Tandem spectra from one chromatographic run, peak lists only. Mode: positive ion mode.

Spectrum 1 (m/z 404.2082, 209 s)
strong (>30%): 343.2420 287.1974
medium (5-30%): 404.2055 160.1207 280.2264 173.1287 301.2134 238.2176 160.8654 184.8334 141.9480 341.2784 226.1444 377.0984

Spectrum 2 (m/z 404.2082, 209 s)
strong (>30%): 343.2383 386.2633 341.2531 301.2265 387.2368 287.1055
medium (5-30%): 359.1997 346.2533 325.2690 342.2067 344.3201 385.3301 369.3321 324.2699

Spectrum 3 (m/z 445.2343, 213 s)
strong (>30%): 217.0273 255.1875 401.2276 345.1505 155.0016 173.0424 427.1924
medium (5-30%): 317.2333 211.0946 429.0545 129.0227 384.4579 111.0473 193.1722

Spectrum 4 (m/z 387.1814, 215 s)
strong (>30%): 105.0261
medium (5-30%): 281.0439 126.9948 263.0347 265.0779 118.9880
weak (<5%): 233.0338

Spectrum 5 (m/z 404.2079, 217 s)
strong (>30%): 387.1650 386.2887
medium (5-30%): 341.3398 369.1923 287.3538 324.3858 178.1999
weak (<5%): 342.0777

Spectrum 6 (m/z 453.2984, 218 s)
strong (>30%): 395.1801 435.2803
medium (5-30%): 393.3384 434.4240 227.2430 391.2356 210.2222 365.2223 417.3216 436.2772 270.1803 323.3413 407.1491 408.2674

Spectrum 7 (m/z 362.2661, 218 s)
strong (>30%): 301.2210 272.2090 299.2311 300.3033 287.2316
medium (5-30%): 160.0756 258.2122 238.2031 286.3455 273.2009
weak (<5%): 173.0909 144.1582

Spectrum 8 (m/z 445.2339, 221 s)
strong (>30%): 217.0230 345.1735 255.1510 401.3035 173.0413 427.2303 155.0356
medium (5-30%): 317.2863 211.1053 128.9680 193.0245 111.0872 429.1571 409.2181

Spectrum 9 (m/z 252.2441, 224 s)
strong (>30%): 207.2436 234.2972
medium (5-30%): 235.1702 206.1705 192.2257 124.0695 126.1626 170.2114 178.1957 220.2176 133.0916 233.0604 188.1522 139.0768

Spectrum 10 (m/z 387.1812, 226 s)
strong (>30%): 105.0561
medium (5-30%): 281.0628 369.2973 326.1746 263.0538 126.9708 264.9910 119.1154 255.1402 232.9252

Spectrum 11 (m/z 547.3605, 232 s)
strong (>30%): 530.3793 529.4036
medium (5-30%): 528.6538 486.9548 489.1598 473.3516 501.3159 511.1651 345.2364 418.2827 326.8170 269.1559 404.3210 267.0533

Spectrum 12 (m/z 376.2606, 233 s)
strong (>30%): 358.2987 293.1728 302.1722
medium (5-30%): 209.1763 357.6957 315.2337 330.9885 314.2982 359.3121 219.2521 220.1924
weak (<5%): 313.2969 158.1534

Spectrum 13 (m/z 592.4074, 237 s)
strong (>30%): 575.3948 574.5954
medium (5-30%): 573.4956
weak (<5%): 532.3876

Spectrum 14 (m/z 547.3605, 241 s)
strong (>30%): 530.3721 529.4868
medium (5-30%): 528.7811 487.2839 418.2179 415.2712 459.4262 511.4057 538.2303 417.1811 503.2180
weak (<5%): 486.5630 465.1691 512.4297

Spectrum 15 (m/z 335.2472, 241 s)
strong (>30%): 274.1946 238.2178
medium (5-30%): 335.2478

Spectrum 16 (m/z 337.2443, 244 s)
strong (>30%): 276.1915 337.2449 238.2177
weak (<5%): 299.2708

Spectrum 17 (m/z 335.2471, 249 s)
strong (>30%): 238.2176 274.1945 335.2477
medium (5-30%): 299.2707

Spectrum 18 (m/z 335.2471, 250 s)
strong (>30%): 274.1760
medium (5-30%): 299.2068 238.2221

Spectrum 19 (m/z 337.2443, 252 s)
strong (>30%): 238.2176 276.1913
medium (5-30%): 337.2448 299.2706
weak (<5%): 240.2240

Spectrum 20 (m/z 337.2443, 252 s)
strong (>30%): 276.1877
medium (5-30%): 299.2308 238.2133

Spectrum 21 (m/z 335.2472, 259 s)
strong (>30%): 238.2178 274.1946
medium (5-30%): 335.2477 299.2709

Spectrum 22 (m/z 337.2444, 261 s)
strong (>30%): 276.1914 238.2176
medium (5-30%): 337.2450 299.2707

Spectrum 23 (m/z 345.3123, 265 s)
strong (>30%): 284.2404 327.2642
medium (5-30%): 119.0844

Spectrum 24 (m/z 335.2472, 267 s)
strong (>30%): 274.1946 238.2177
medium (5-30%): 335.2479 299.2709

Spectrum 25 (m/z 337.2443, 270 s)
strong (>30%): 276.1914 238.2176
medium (5-30%): 337.2450 299.2705

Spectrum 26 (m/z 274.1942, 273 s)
strong (>30%): 238.2316 257.1514
medium (5-30%): 239.1476

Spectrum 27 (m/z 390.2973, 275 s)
strong (>30%): 329.2634 327.3369 315.2415 300.1961
medium (5-30%): 160.0754 286.2502 266.2592 144.1212 240.3018 283.2992 372.2821 157.1184
weak (<5%): 173.1557

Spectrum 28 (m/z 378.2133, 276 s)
strong (>30%): 360.2650 337.0864 319.1088
medium (5-30%): 318.2361 317.2737 342.2964 361.2784 320.2553 333.3040 315.2032 195.9897 122.9970 355.3001 97.0834

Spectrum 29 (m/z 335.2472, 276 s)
strong (>30%): 274.1943
medium (5-30%): 238.2175 335.2477 299.2704

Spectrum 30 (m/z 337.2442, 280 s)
strong (>30%): 276.1913
medium (5-30%): 238.2176 337.2449 299.2707

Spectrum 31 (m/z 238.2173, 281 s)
strong (>30%): 220.1575 221.2175
medium (5-30%): 178.2141 206.2520 179.1082 192.1527 181.2003 133.1306 202.2328 96.1162 180.1456 136.0444 151.1580 210.2684

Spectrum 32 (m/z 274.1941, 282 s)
strong (>30%): 274.1948 238.2173

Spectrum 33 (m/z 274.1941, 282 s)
strong (>30%): 238.2032 257.0944
medium (5-30%): 256.2000 239.1640

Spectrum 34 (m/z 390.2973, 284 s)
strong (>30%): 327.3019 329.2054 301.2267 272.1433
medium (5-30%): 315.2624 287.2136 160.0590 266.2549 326.6831 286.2385 258.2082 372.2875
weak (<5%): 300.2527 144.0678

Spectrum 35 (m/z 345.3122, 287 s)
strong (>30%): 327.3107 119.1119 284.2233
medium (5-30%): 102.1018 326.6914 242.2315

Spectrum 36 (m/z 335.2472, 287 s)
strong (>30%): 274.1942
medium (5-30%): 238.2174 335.2518 299.2705

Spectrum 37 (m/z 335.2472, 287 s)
strong (>30%): 274.1704
medium (5-30%): 299.2290 317.1553 297.1669 238.3008

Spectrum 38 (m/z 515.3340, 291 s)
strong (>30%): 497.3926 498.3883 383.3037 455.3201
medium (5-30%): 259.9226 361.3625 355.2271 427.4057 426.2901 471.2709 353.3026 179.1429 421.2472 452.3466

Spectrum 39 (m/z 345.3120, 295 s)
strong (>30%): 327.3246 119.1070
medium (5-30%): 284.2910 102.1211

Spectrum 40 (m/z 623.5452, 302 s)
strong (>30%): 323.2684 262.2151
medium (5-30%): 562.4816 301.2845

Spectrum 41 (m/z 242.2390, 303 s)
strong (>30%): 184.1555 183.1112
medium (5-30%): 213.1485 95.0857
weak (<5%): 58.0764

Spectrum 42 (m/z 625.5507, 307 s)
strong (>30%): 324.2506 323.2274 325.1976
medium (5-30%): 564.5714 263.2338
weak (<5%): 262.1497 264.2005

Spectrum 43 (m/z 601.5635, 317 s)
strong (>30%): 584.3788 301.3131 583.2943
medium (5-30%): 540.5257 227.2279 541.4650 496.5089 341.1711 454.9444 565.5342 467.7366 471.2437 415.3230 413.2525

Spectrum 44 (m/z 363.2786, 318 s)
strong (>30%): 266.2492 302.2261
medium (5-30%): 363.2795

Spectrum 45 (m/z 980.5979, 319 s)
strong (>30%): 963.5620 962.6757
medium (5-30%): 373.1296 859.3026

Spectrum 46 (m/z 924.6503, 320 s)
strong (>30%): 907.6201 906.8372
medium (5-30%): 767.3879

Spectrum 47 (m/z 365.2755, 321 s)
strong (>30%): 266.2489 304.2228
medium (5-30%): 365.2764 267.2523 268.2553 303.2292

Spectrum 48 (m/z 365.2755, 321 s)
strong (>30%): 304.2136
medium (5-30%): 266.2298 327.2640 303.3792

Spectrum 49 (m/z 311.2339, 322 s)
strong (>30%): 293.1440 279.1670 151.1022 275.2412
medium (5-30%): 123.1580 165.1268 268.2382 251.2213 109.0372 149.0868 137.1457 191.1273 233.1679 265.1864

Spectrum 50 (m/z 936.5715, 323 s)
strong (>30%): 919.5278
medium (5-30%): 918.6902 815.5278 373.1531
weak (<5%): 814.8834 875.3903

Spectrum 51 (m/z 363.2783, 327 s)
strong (>30%): 266.2491 302.2260
medium (5-30%): 363.2791 327.3022

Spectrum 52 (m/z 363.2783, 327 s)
strong (>30%): 302.1792
medium (5-30%): 327.2675 266.2477

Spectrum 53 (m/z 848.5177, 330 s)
strong (>30%): 831.4612
medium (5-30%): 830.5973 727.4058 373.1979

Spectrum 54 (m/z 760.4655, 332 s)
strong (>30%): 743.4708
medium (5-30%): 742.6328 639.3431 373.1735

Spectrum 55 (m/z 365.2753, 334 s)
strong (>30%): 266.2489 304.2229
medium (5-30%): 365.2762 327.3020 268.2554
weak (<5%): 267.2523

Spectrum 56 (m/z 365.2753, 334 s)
strong (>30%): 304.2134 327.2438
medium (5-30%): 266.2388

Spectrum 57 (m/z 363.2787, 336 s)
strong (>30%): 266.2488 302.2257
medium (5-30%): 363.2787 327.3019

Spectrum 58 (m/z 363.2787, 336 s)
strong (>30%): 302.1907 327.2829
medium (5-30%): 266.2425

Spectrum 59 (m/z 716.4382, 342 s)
strong (>30%): 699.3838
medium (5-30%): 698.4999 595.3609

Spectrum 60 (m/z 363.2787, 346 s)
strong (>30%): 266.2489 302.2258
medium (5-30%): 363.2789 327.3019

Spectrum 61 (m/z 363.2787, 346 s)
strong (>30%): 302.1914 327.2578
medium (5-30%): 266.2354

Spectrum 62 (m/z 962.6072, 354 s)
strong (>30%): 945.5568 944.6497 685.4219
medium (5-30%): 913.4601 457.2365 717.2968 489.2233 684.6810
weak (<5%): 827.2993

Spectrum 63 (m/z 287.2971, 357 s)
strong (>30%): 287.2974 241.2366
medium (5-30%): 242.2395 240.2332

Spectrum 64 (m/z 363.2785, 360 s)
strong (>30%): 302.2258 266.2490
medium (5-30%): 363.2790 327.3019

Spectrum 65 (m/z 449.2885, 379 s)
strong (>30%): 369.2919 404.1425 449.2937 431.3340
medium (5-30%): 403.2318 393.0704 432.2935 430.4062 413.3119 389.1655 285.3041 391.2878 387.2419

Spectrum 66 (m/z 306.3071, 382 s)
strong (>30%): 213.1998 212.2216
medium (5-30%): 91.0578

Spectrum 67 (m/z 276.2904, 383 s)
strong (>30%): 171.1205
medium (5-30%): 218.1588 258.1527 143.0908 236.0950 241.1089 173.1507 166.8686 169.1965 258.1882 134.0915

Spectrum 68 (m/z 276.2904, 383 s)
strong (>30%): 259.2963 218.1566 258.1721
medium (5-30%): 197.2006
weak (<5%): 241.1486 171.0984 164.1755

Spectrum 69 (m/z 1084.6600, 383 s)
strong (>30%): 1067.5841
medium (5-30%): 1066.6785 963.5496 477.2272 329.1739 962.7370
weak (<5%): 251.1608

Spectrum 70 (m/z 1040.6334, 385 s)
strong (>30%): 1023.4361
medium (5-30%): 919.5407 329.1282 477.1493 1022.2064 918.7443

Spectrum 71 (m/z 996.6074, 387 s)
strong (>30%): 979.6077 978.8370 875.5497
medium (5-30%): 477.2677 329.1913 874.6813 977.6024 353.1427
weak (<5%): 251.2240

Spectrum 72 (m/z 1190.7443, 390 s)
strong (>30%): 1173.4834 913.4212 1141.5299 685.3909 1172.3956
medium (5-30%): 717.3224 457.2795 945.6787 684.1833 1055.2666 489.2979
weak (<5%): 1155.5601

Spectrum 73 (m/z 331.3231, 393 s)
strong (>30%): 270.2711
medium (5-30%): 269.2681 331.3238 268.2646

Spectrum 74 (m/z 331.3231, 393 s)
strong (>30%): 270.2602 269.3106
medium (5-30%): 268.3419

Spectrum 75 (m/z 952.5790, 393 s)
strong (>30%): 935.3428 831.3945
medium (5-30%): 477.2456 329.1399

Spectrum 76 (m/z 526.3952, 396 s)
strong (>30%): 509.3441 227.1917
medium (5-30%): 385.2787 508.1475

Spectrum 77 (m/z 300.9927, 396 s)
strong (>30%): 300.9937
medium (5-30%): 240.2334 223.1129
weak (<5%): 165.9786

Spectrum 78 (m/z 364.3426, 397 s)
strong (>30%): 303.2288
medium (5-30%): 302.2253

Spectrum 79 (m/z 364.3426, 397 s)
strong (>30%): 347.3114 303.2378
medium (5-30%): 302.2972 304.2095

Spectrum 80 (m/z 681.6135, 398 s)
strong (>30%): 352.3026 620.5461 351.2987 353.3064 291.2502 290.2464
medium (5-30%): 292.2549 255.2332 268.2463 133.0869 329.2989 371.2977 268.2732 619.5460

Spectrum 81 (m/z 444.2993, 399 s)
strong (>30%): 427.2686 426.3737
medium (5-30%): 399.0400 434.9630 365.2080 408.3329 409.2291 425.4037 400.4805 327.6796 388.1741 384.3174 251.8745 318.1985

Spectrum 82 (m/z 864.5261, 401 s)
strong (>30%): 847.5146 743.4574 846.6776
medium (5-30%): 742.6909 477.2283 329.1567
weak (<5%): 639.5093

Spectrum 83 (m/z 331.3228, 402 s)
strong (>30%): 270.2713
medium (5-30%): 269.2683 331.3238 268.2651 115.0872

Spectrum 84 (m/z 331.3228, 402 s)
strong (>30%): 270.2956
medium (5-30%): 269.3097 268.2810

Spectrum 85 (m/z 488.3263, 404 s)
strong (>30%): 471.3551
medium (5-30%): 470.5268 408.4210 469.5121

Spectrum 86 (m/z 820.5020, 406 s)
strong (>30%): 803.4816 699.4353 802.6719
medium (5-30%): 698.5750 477.2511 595.2781 329.1998

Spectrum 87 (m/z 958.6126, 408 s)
strong (>30%): 913.4421
medium (5-30%): 685.3312 895.4382 457.2674 667.3593 439.2083 813.3405 585.3132 557.2499 912.1042 877.6134
weak (<5%): 785.5284 795.4807

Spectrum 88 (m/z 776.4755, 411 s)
strong (>30%): 759.4575 655.3071 758.6308
medium (5-30%): 477.1937 551.2607

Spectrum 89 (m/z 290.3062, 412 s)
strong (>30%): 273.1441
medium (5-30%): 272.0954 211.1169 227.0013 169.0946

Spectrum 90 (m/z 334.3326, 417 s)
strong (>30%): 316.2301 316.1948 97.0649 100.1123 298.2924 252.2341 123.1172 276.1587 123.0807 292.1554 101.0602 166.0891 134.0081 93.0325

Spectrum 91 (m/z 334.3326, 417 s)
strong (>30%): 316.1987 317.3492 274.2052
medium (5-30%): 101.0838 276.2166 123.1470 298.3023 113.0174 111.0313 271.1775 292.2095 260.2104 252.2720 228.1274

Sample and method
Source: Homo sapiens
Mass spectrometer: LTQ Orbitrap Velos
Treatment: SARS-CoV-2 infection (USA-WA1/2020)
Material: cells
Time: 24 h
Strain: HEK293T-ACE2
Title: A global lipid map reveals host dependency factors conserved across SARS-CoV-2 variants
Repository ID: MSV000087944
